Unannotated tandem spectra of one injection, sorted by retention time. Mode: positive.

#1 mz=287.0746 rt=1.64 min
45.9684 <64>, 95.0276 <91>, 105.0441 <48>, 112.0301 <64>, 112.0518 <599>,
116.9648 <55>, 119.0353 <49>, 136.0620 <999>, 137.0657 <113>, 139.0453 <56>,
150.0767 <58>, 154.0687 <78>, 155.0753 <44>, 156.0822 <55>, 167.1085 <57>,
168.0891 <108>, 178.0712 <49>, 184.9471 <49>, 227.1040 <101>, 228.1008 <75>,
244.8956 <43>, 262.0807 <46>

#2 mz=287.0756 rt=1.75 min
85.0329 <61>, 94.0389 <97>, 95.0260 <98>, 97.0280 <169>, 98.0344 <48>,
102.9293 <50>, 109.1016 <57>, 112.0508 <822>, 113.0556 <60>, 119.0263 <65>,
124.0848 <66>, 136.0240 <51>, 136.0621 <999>, 150.0806 <82>, 155.0869 <61>,
167.0811 <57>, 168.0829 <93>, 173.9291 <59>, 181.0939 <49>, 210.9876 <48>,
227.0996 <145>, 235.0094 <70>

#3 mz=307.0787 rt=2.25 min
84.0825 <47>, 109.0504 <43>, 110.0734 <39>, 128.0649 <36>, 129.1036 <41>,
130.0832 <48>, 135.0344 <94>, 136.0621 <999>, 137.0584 <60>, 138.0640 <37>,
140.1056 <33>, 150.0746 <48>, 152.0564 <579>, 153.0420 <207>, 158.0284 <41>,
163.0126 <34>, 183.1498 <33>, 211.1447 <38>, 212.1358 <40>, 219.0631 <50>

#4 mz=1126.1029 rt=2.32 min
146.0650 <52>, 188.0700 <999>, 189.0709 <220>, 190.0662 <45>, 205.0965 <944>,
206.0920 <80>, 249.0475 <46>, 734.0608 <43>, 904.2532 <46>, 922.0271 <181>,
922.9954 <91>, 924.0489 <59>

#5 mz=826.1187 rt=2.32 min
96.0071 <39>, 159.0915 <43>, 188.0697 <515>, 189.0728 <67>, 205.0957 <329>,
389.1234 <39>, 622.0261 <999>, 623.0300 <164>, 624.0407 <54>

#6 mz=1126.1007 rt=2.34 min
132.0816 <34>, 145.0801 <31>, 146.0553 <33>, 159.0920 <62>, 188.0690 <624>,
189.0736 <52>, 205.0963 <999>, 206.0973 <51>, 646.0473 <35>, 922.0110 <164>,
923.0123 <39>, 944.0433 <30>

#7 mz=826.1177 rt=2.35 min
136.0591 <33>, 188.0693 <569>, 189.0752 <138>, 205.0952 <276>, 206.1018 <46>,
266.0665 <41>, 423.9733 <38>, 568.0258 <33>, 603.9996 <33>, 622.0286 <999>,
623.0362 <208>, 624.0297 <50>

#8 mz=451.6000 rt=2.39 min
97.0304 <148>, 112.0516 <491>, 136.0608 <999>, 137.0353 <82>, 137.0623 <102>,
141.0993 <49>, 146.0537 <57>, 152.0544 <62>, 164.0967 <49>, 188.0743 <51>,
193.0609 <49>, 209.0516 <48>, 232.0806 <51>, 233.0784 <49>, 243.0431 <54>,
277.0690 <48>, 291.0213 <69>, 312.0510 <127>, 330.0607 <99>, 348.0692 <271>,
379.2393 <65>, 417.1547 <49>, 428.0511 <79>

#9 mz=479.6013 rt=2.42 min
84.0833 <58>, 97.0303 <177>, 112.0492 <61>, 126.0239 <53>, 130.0483 <66>,
134.0468 <135>, 136.0612 <542>, 137.0650 <88>, 140.0700 <56>, 152.0571 <999>,
153.0441 <125>, 154.0237 <44>, 159.0873 <48>, 185.1402 <48>, 188.0708 <45>,
192.0999 <42>, 193.0528 <71>, 206.0667 <42>, 224.0653 <41>, 229.1175 <45>,
234.1106 <46>, 250.0874 <56>, 256.0312 <43>, 260.9945 <41>, 263.0942 <41>,
337.0946 <46>, 338.1410 <54>, 348.0710 <98>, 389.1477 <50>, 390.0907 <41>,
477.2117 <63>

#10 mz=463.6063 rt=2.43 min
84.0711 <59>, 97.0309 <232>, 129.0970 <43>, 136.0617 <999>, 137.0569 <75>,
152.0125 <44>, 152.0555 <132>, 155.0838 <47>, 171.1157 <43>, 181.0500 <71>,
188.0714 <87>, 197.1069 <54>, 208.0956 <45>, 211.0736 <45>, 213.0946 <50>,
249.1241 <44>, 250.1006 <84>, 251.0889 <42>, 252.0878 <62>, 261.1383 <90>,
270.1486 <49>, 309.0232 <54>, 330.0605 <95>, 341.1051 <50>, 348.0738 <118>,
384.0008 <55>, 441.9941 <48>

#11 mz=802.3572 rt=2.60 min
86.1001 <145>, 185.0880 <120>, 196.0626 <94>, 213.0865 <392>, 216.0952 <77>,
217.0934 <92>, 235.0896 <106>, 242.1504 <174>, 243.1066 <221>, 298.1778 <160>,
308.1626 <89>, 326.1680 <421>, 327.1295 <150>, 331.1288 <76>, 339.1997 <137>,
343.1998 <129>, 344.1569 <110>, 349.1391 <146>, 442.1625 <186>, 443.1429 <130>,
454.2278 <761>, 455.2274 <152>, 457.2336 <94>, 459.1800 <195>, 460.1672 <184>,
477.1933 <605>, 478.1901 <86>, 551.2536 <87>, 568.2719 <276>, 569.2640 <82>,
669.3255 <279>, 670.3232 <176>, 687.3339 <77>, 784.3506 <120>, 785.3306 <262>,
802.3585 <999>

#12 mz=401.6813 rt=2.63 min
84.0457 <135>, 86.0970 <244>, 87.0584 <89>, 88.0421 <159>, 101.0727 <179>,
110.0722 <138>, 116.0354 <119>, 125.0680 <193>, 134.0452 <393>, 136.0396 <85>,
153.0661 <93>, 155.0792 <87>, 171.0773 <254>, 181.0589 <155>, 183.1496 <483>,
185.0903 <749>, 196.0607 <235>, 198.0807 <92>, 211.1406 <156>, 213.0857 <999>,
216.0985 <102>, 217.0831 <188>, 221.1258 <97>, 235.0916 <83>, 242.1509 <98>,
243.1063 <105>, 253.0922 <103>, 266.1104 <92>, 281.1181 <85>, 282.1052 <144>,
286.1012 <117>, 298.1631 <96>, 308.1568 <189>, 326.1688 <478>, 332.1071 <100>,
339.2025 <224>

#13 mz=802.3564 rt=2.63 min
86.0987 <317>, 171.0709 <79>, 183.1483 <149>, 185.0918 <153>, 213.0843 <449>,
216.0926 <166>, 235.0895 <191>, 242.1455 <100>, 243.1069 <218>, 244.0932 <124>,
308.1601 <138>, 326.1688 <595>, 327.1292 <178>, 327.1722 <100>, 331.1233 <98>,
339.1964 <103>, 343.1917 <169>, 344.1460 <79>, 349.1349 <180>, 356.1883 <85>,
442.1550 <110>, 443.1353 <144>, 453.2435 <102>, 454.2244 <970>, 455.2314 <139>,
459.1861 <338>, 460.1600 <278>, 477.1922 <721>, 568.2712 <320>, 569.2714 <143>,
669.3229 <226>, 670.3220 <84>, 784.3494 <87>, 785.3394 <213>, 786.3423 <182>,
802.3540 <999>

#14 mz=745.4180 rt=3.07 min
84.0835 <46>, 86.1021 <43>, 129.1037 <83>, 173.1285 <45>, 225.1238 <86>,
226.1124 <47>, 228.1316 <58>, 228.1585 <66>, 229.1208 <58>, 233.1533 <60>,
242.1101 <47>, 248.1266 <101>, 253.1637 <73>, 272.0869 <75>, 311.1705 <45>,
346.1278 <42>, 358.0695 <47>, 368.0823 <42>, 371.2428 <44>, 382.2025 <69>,
399.2539 <48>, 481.2696 <61>, 520.2684 <58>, 527.2889 <50>, 551.2208 <47>,
599.3649 <88>, 617.3866 <82>, 630.1319 <71>, 659.9313 <51>, 729.3868 <53>,
745.4249 <999>

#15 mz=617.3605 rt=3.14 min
86.0978 <86>, 112.0877 <28>, 113.0811 <28>, 129.1026 <68>, 169.1304 <35>,
173.1300 <32>, 197.1266 <79>, 201.1228 <32>, 209.1351 <36>, 211.1515 <54>,
225.1221 <105>, 228.1761 <37>, 243.1329 <113>, 253.1641 <374>, 254.1659 <88>,
257.1591 <34>, 261.1557 <27>, 296.2003 <38>, 297.1984 <36>, 340.1947 <43>,
358.2076 <68>, 359.2127 <32>, 364.1902 <37>, 382.2019 <102>, 399.2354 <246>,
400.2336 <59>, 417.2373 <29>, 453.2434 <27>, 470.2982 <48>, 481.2889 <39>,
498.2974 <34>, 516.3166 <73>, 540.0087 <41>, 555.3722 <95>, 599.3690 <36>,
617.3608 <999>

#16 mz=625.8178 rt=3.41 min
120.0541 <31>, 132.1030 <39>, 133.0689 <38>, 134.0432 <42>, 148.0590 <57>,
155.0875 <81>, 161.0947 <44>, 181.1035 <31>, 204.0802 <33>, 229.0957 <33>,
230.1513 <35>, 261.1618 <42>, 267.9395 <38>, 271.1306 <31>, 288.9183 <32>,
298.1363 <40>, 309.1984 <38>, 326.1684 <31>, 338.1317 <38>, 352.8787 <45>,
371.1616 <36>, 380.1602 <38>, 406.2315 <33>, 430.2288 <42>, 454.6835 <38>,
458.7546 <35>, 500.0443 <33>, 534.2866 <35>, 550.0175 <36>, 574.2479 <33>,
579.2543 <39>, 622.0278 <524>, 622.8708 <40>, 623.0299 <999>, 623.1171 <47>,
624.0396 <129>

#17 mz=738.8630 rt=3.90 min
136.0748 <141>, 141.1039 <71>, 169.0956 <137>, 196.1046 <51>, 214.0703 <49>,
217.0898 <59>, 226.1578 <93>, 244.1301 <999>, 245.0724 <49>, 245.1302 <83>,
246.1969 <59>, 258.0426 <57>, 269.1574 <49>, 284.0924 <56>, 332.1485 <85>,
356.1254 <67>, 414.2267 <52>, 427.1761 <75>, 468.8298 <49>, 474.3050 <49>,
480.3078 <68>, 491.2849 <69>, 496.2547 <53>, 529.2787 <51>, 532.2590 <55>,
557.2130 <50>, 585.2549 <68>, 606.5205 <64>, 630.3472 <61>, 644.0173 <87>,
734.7127 <51>, 737.3316 <73>

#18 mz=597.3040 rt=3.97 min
86.1016 <55>, 120.0817 <154>, 129.1040 <258>, 136.0825 <44>, 157.1030 <50>,
171.1074 <82>, 181.0923 <153>, 183.1516 <45>, 185.1617 <58>, 196.1210 <47>,
202.1214 <74>, 211.1451 <50>, 221.1271 <999>, 222.1215 <85>, 223.1424 <85>,
226.1182 <133>, 230.0829 <61>, 244.1248 <59>, 249.1011 <44>, 249.1288 <160>,
261.1461 <50>, 290.0954 <46>, 304.1541 <70>, 330.1534 <67>, 331.1535 <178>,
341.1887 <61>, 347.1806 <46>, 357.1721 <51>, 371.0097 <50>, 374.2328 <52>,
411.2220 <45>, 431.1181 <53>, 459.2453 <70>, 462.2615 <46>, 507.2262 <70>,
566.3443 <48>

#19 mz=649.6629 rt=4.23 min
84.0832 <251>, 101.0732 <120>, 102.0564 <187>, 104.0548 <126>, 110.0733 <390>,
120.0794 <339>, 129.1030 <999>, 136.0769 <485>, 149.0697 <102>, 166.0547 <103>,
175.1199 <103>, 185.0918 <146>, 186.1237 <319>, 187.1448 <262>, 189.0849 <119>,
199.0709 <246>, 203.0660 <203>, 214.1510 <122>, 215.1395 <279>, 217.0768 <134>,
221.1292 <133>, 239.1559 <121>, 240.1308 <121>, 243.0803 <210>, 244.0899 <105>,
260.1057 <480>, 261.1145 <137>, 268.1268 <105>, 285.1533 <105>, 316.1873 <175>,
323.2478 <117>, 343.1643 <112>, 373.1890 <237>, 401.1607 <103>, 486.2705 <104>,
630.3189 <106>

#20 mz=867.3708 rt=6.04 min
311.2594 <43>, 437.1909 <45>, 453.1035 <35>, 453.1648 <999>, 454.1685 <277>,
455.1639 <117>

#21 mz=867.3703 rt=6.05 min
103.0603 <49>, 113.0811 <46>, 187.0851 <39>, 187.1490 <34>, 227.1005 <51>,
261.1709 <40>, 285.2424 <39>, 311.2556 <78>, 339.0628 <41>, 372.2221 <33>,
437.1862 <89>, 438.1833 <38>, 453.1639 <999>, 454.1734 <284>, 455.0774 <33>,
455.1672 <133>, 455.2269 <49>, 456.1724 <68>, 485.0962 <34>, 659.7777 <36>,
659.9136 <39>, 675.4266 <34>, 737.3093 <34>, 820.0521 <33>

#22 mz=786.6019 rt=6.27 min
104.1095 <84>, 129.1091 <53>, 184.0742 <999>, 185.0706 <78>, 186.0765 <109>,
203.0765 <60>, 211.0979 <59>, 213.1600 <62>, 265.1317 <53>, 268.0953 <57>,
295.1276 <59>, 301.0877 <59>, 302.1994 <75>, 313.2214 <58>, 325.1841 <61>,
363.2779 <54>, 381.1983 <54>, 445.2274 <54>, 483.2449 <66>, 504.3071 <163>,
522.2625 <58>, 542.3107 <77>, 721.0500 <63>, 786.5945 <76>

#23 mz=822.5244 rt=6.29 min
86.0978 <41>, 146.9816 <121>, 337.2720 <35>, 483.2468 <297>, 484.2508 <128>,
542.2428 <30>, 542.3212 <999>, 543.3217 <262>, 544.3280 <61>

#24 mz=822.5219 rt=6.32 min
129.1019 <32>, 146.9796 <194>, 236.0773 <32>, 325.1797 <38>, 359.2520 <32>,
439.2349 <32>, 483.2466 <487>, 484.2538 <78>, 542.3198 <999>, 543.3204 <327>,
544.3195 <129>, 566.3226 <37>

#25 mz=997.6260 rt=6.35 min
104.1115 <92>, 132.9896 <59>, 143.0896 <48>, 146.9795 <67>, 184.0701 <404>,
230.1470 <60>, 243.1054 <99>, 320.9560 <55>, 390.1663 <60>, 460.2989 <60>,
478.2842 <80>, 494.3232 <48>, 500.2740 <171>, 501.2846 <67>, 502.3183 <97>,
520.3398 <999>, 521.3408 <418>, 522.2520 <422>, 522.3527 <54>, 523.2551 <147>,
524.2724 <184>, 526.2916 <66>, 542.3237 <160>, 566.3110 <87>, 567.3741 <51>,
568.3542 <65>, 590.3141 <101>, 604.9273 <52>

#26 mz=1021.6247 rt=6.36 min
104.1102 <50>, 138.0526 <49>, 184.0704 <382>, 204.0891 <50>, 393.2656 <57>,
483.2482 <109>, 500.2811 <107>, 502.2818 <73>, 505.2380 <60>, 520.3358 <999>,
521.3331 <208>, 521.3726 <65>, 521.7991 <53>, 522.2568 <99>, 522.3331 <87>,
524.2764 <161>, 526.3026 <69>, 542.3226 <659>, 543.3198 <350>, 544.3341 <414>,
545.3370 <198>, 546.2527 <127>, 547.2266 <49>, 548.2651 <208>, 549.2589 <50>,
570.2575 <63>, 590.3301 <62>, 681.3704 <48>

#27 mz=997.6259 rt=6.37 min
104.1073 <67>, 184.0729 <126>, 520.3370 <999>, 521.3401 <269>, 522.3419 <64>,
542.3174 <57>

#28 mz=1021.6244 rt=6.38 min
104.1074 <83>, 184.0723 <44>, 483.2425 <36>, 520.3378 <999>, 521.3412 <250>,
522.3429 <70>, 542.3194 <410>, 543.3196 <116>, 544.3332 <99>, 548.2712 <31>

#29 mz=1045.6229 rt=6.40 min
104.1067 <97>, 184.0747 <42>, 520.3369 <999>, 521.3394 <360>, 522.3444 <111>,
523.3506 <34>, 542.3163 <171>, 543.3222 <52>, 544.3340 <117>, 545.3406 <48>,
568.3423 <61>, 1041.6769 <37>

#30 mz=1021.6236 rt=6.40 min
104.1070 <77>, 184.0710 <84>, 520.3372 <999>, 521.3388 <338>, 522.3431 <73>,
542.3205 <221>, 543.3215 <62>, 544.3368 <135>

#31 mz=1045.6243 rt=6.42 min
104.1040 <76>, 184.0725 <127>, 186.0928 <32>, 520.3378 <999>, 521.3395 <605>,
522.3433 <128>, 523.3552 <63>, 526.2833 <40>, 542.3193 <522>, 543.3233 <52>,
544.3387 <293>, 545.3383 <109>, 566.3164 <174>, 567.3183 <76>, 568.3466 <110>,
569.3400 <57>, 590.3127 <61>, 591.3286 <72>, 1041.6754 <63>, 1042.6913 <37>

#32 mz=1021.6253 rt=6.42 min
84.0441 <40>, 86.0994 <36>, 104.1081 <278>, 125.0046 <41>, 184.0735 <233>,
262.1578 <47>, 366.1284 <44>, 483.2417 <73>, 502.3233 <70>, 520.2811 <36>,
520.3372 <999>, 521.3419 <384>, 522.3533 <51>, 542.2729 <81>, 542.3177 <415>,
542.3737 <50>, 543.3210 <265>, 544.3319 <443>, 545.3398 <203>, 566.3242 <143>,
567.3246 <62>, 568.3417 <119>, 590.3170 <66>

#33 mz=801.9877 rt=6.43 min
104.1066 <184>, 105.1102 <40>, 184.0821 <67>, 253.1466 <40>, 328.1181 <49>,
483.2484 <65>, 520.3436 <351>, 521.3474 <40>, 522.3381 <46>, 542.3192 <999>,
543.3324 <358>, 544.3331 <180>, 566.2745 <47>, 566.3193 <151>, 567.3220 <52>,
568.3657 <40>

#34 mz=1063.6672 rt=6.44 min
104.1080 <360>, 136.0789 <32>, 184.0724 <75>, 483.2475 <127>, 484.2513 <41>,
502.3217 <44>, 507.2454 <51>, 520.3386 <707>, 521.3405 <147>, 522.3509 <50>,
542.3226 <999>, 543.3253 <435>, 544.3372 <488>, 545.3412 <154>, 566.3150 <118>,
568.3479 <36>, 590.3084 <37>, 647.4354 <45>, 648.4610 <31>, 1061.6526 <82>,
1063.6700 <228>

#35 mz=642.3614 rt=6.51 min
104.1135 <57>, 110.0550 <47>, 122.0596 <95>, 125.1325 <46>, 129.0535 <49>,
134.0588 <111>, 137.0638 <42>, 140.0691 <159>, 142.0302 <55>, 152.0695 <212>,
163.1554 <47>, 165.0987 <47>, 170.0822 <102>, 184.0715 <72>, 188.0888 <344>,
206.1042 <129>, 220.0339 <96>, 221.0387 <63>, 243.9966 <45>, 251.0897 <63>,
265.0079 <114>, 283.0142 <221>, 294.0639 <71>, 339.1907 <79>, 339.2877 <999>,
340.2954 <229>, 357.0870 <71>, 361.2711 <105>, 461.2064 <52>, 463.2303 <125>,
481.2458 <45>, 540.3058 <80>, 558.3198 <185>, 559.3417 <51>, 560.3384 <59>,
588.3356 <54>

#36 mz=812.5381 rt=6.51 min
86.0948 <44>, 104.1086 <40>, 146.9747 <66>, 184.0732 <539>, 233.0973 <50>,
243.1356 <44>, 252.1281 <37>, 355.1803 <51>, 459.2462 <423>, 460.2751 <46>,
461.2606 <47>, 480.2728 <39>, 518.3187 <999>, 518.3904 <42>, 519.3219 <190>,
520.3161 <42>, 522.7053 <40>, 604.1281 <43>, 627.5375 <48>

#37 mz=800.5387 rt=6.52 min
86.0970 <62>, 126.0295 <46>, 146.9811 <137>, 184.0771 <72>, 211.1022 <36>,
227.1130 <40>, 276.1394 <38>, 280.2320 <36>, 313.2772 <55>, 314.2727 <102>,
359.0367 <46>, 441.2374 <39>, 459.1545 <48>, 459.2484 <327>, 460.2456 <45>,
460.2702 <60>, 502.2590 <35>, 518.1384 <45>, 518.3198 <999>, 519.3282 <263>,
520.2734 <48>, 520.3279 <90>, 593.2294 <39>, 779.2953 <37>

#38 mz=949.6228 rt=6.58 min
104.1087 <62>, 184.0747 <90>, 496.3353 <999>, 497.3389 <254>, 498.3396 <35>,
518.3222 <104>

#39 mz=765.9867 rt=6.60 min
104.1071 <202>, 184.0735 <48>, 459.2424 <103>, 460.2468 <37>, 496.3412 <49>,
518.3173 <999>, 519.3253 <256>, 520.3228 <72>

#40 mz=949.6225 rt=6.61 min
104.1089 <131>, 184.0715 <78>, 478.3311 <47>, 496.3378 <999>, 497.3369 <387>,
518.3199 <316>, 519.3314 <50>

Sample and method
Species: Mus musculus
Mass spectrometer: maXis 4G
Material: ileum
Extract: methanol-water (7:3)
Treatment: glycocholic acid gavage
Project: Bile acids gavage experiment
